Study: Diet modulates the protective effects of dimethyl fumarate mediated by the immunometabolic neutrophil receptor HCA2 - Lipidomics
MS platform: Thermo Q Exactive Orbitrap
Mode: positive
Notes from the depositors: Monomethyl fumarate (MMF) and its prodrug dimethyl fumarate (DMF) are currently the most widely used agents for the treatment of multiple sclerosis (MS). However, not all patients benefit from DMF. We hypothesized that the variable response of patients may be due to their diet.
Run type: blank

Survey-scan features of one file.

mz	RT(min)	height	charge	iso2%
651.867	22.80	6.4e4	-	-
958.960	22.80	6.0e4	-	-
913.928	22.83	1.4e5	1	-
1070.085	22.83	3.7e4	-	-
992.959	22.87	7.6e4	1	-
997.913	22.90	4.1e4	1	-
986.992	23.03	4.7e4	-	-
622.894	23.06	5.6e4	-	-
310.235	23.06	3.7e4	-	-
556.860	23.08	9.8e4	-	-
461.920	23.08	5.2e4	-	-
985.988	23.10	6.6e4	-	-
529.908	23.10	4.5e4	-	-
1015.023	23.10	3.8e4	-	-
969.992	23.13	1.1e5	1	-
1060.805	23.13	6.2e4	-	-
923.767	23.15	3.8e4	-	-
1020.992	23.22	1.4e5	1	24
1025.946	23.22	8.1e4	1	-
855.829	23.24	6.3e4	-	-
533.473	23.24	4.7e4	-	-
1042.052	23.26	4.6e4	-	-
943.970	23.26	3.5e4	-	-
801.859	23.36	6.4e4	-	-
776.837	23.36	3.8e4	-	-
1026.057	23.38	6.1e4	-	-
420.885	23.38	5.9e4	-	-
720.866	23.38	5.9e4	-	-
1196.780	23.38	3.9e4	-	-
998.025	23.40	7.8e4	-	-
758.868	23.47	3.6e4	-	-
762.821	23.52	3.5e4	-	-
488.873	23.54	7.5e4	-	-
502.888	23.56	7.0e4	-	-
515.892	23.56	5.8e4	-	-
719.854	23.61	7.1e4	-	-
844.824	23.61	4.1e4	-	-
1209.786	23.61	3.8e4	-	-
708.849	23.63	4.0e4	-	-
597.895	23.65	5.6e4	-	-
1114.776	23.68	6.0e4	1	47
1027.060	23.68	5.2e4	-	-
886.852	23.68	3.8e4	-	-
924.829	23.72	7.3e4	1	-
788.854	23.72	6.2e4	-	-
1059.792	23.72	4.0e4	-	-
910.816	23.75	1.1e5	1	-
624.848	23.75	9.9e4	-	-
760.823	23.75	9.2e4	-	-
991.804	23.75	4.7e4	-	-
652.879	23.75	4.2e4	-	-
611.105	23.75	4.0e4	-	-
558.858	23.75	3.5e4	-	-
679.092	23.89	4.8e4	-	-
842.826	23.91	1.1e5	-	-
692.835	23.91	1.1e5	-	-
570.876	23.91	9.1e4	-	-
1046.789	23.91	7.8e4	-	-
548.505	23.91	5.9e4	-	-
1054.090	23.91	4.3e4	-	-
954.840	23.91	4.0e4	-	-
962.833	23.91	3.9e4	-	-
706.851	23.93	1.1e5	-	-
638.863	23.93	9.5e4	-	-
989.838	23.93	4.8e4	-	-
694.833	23.93	4.0e4	-	-
992.818	23.98	7.2e4	-	-
1032.773	23.98	5.6e4	-	-
626.846	24.02	3.5e4	-	-
774.839	24.05	1.0e5	1	-
787.842	24.09	5.6e4	-	-
1074.820	24.11	3.5e4	-	-
978.802	24.16	1.0e5	-	-
856.842	24.16	6.7e4	-	-
665.883	24.16	5.9e4	-	-
682.889	24.16	3.6e4	-	-
1006.832	24.18	3.9e4	-	-
1250.752	24.18	3.6e4	-	-
839.847	24.23	3.5e4	-	-
1128.792	24.35	5.0e4	-	-
1141.798	24.35	4.4e4	-	-
1022.828	24.35	3.9e4	-	-
964.786	24.40	6.7e4	-	-
883.862	24.40	4.5e4	-	-
733.870	24.42	6.3e4	-	-
1087.829	24.49	4.6e4	-	-
316.188	24.51	3.5e5	1	-
609.525	24.51	5.8e4	-	-
1100.759	24.51	3.8e4	-	-
413.266	24.63	1.2e5	-	-
692.918	24.72	3.8e4	-	-
1019.841	24.75	3.8e4	-	-
980.799	24.81	4.2e4	-	-
896.801	24.88	7.3e4	-	-
414.269	24.88	3.7e4	-	-
938.844	24.88	3.5e4	-	-
1073.811	24.93	5.4e4	-	-
1182.764	24.98	4.5e4	-	-
1005.823	25.04	6.8e4	-	-
665.588	25.04	3.5e4	-	-
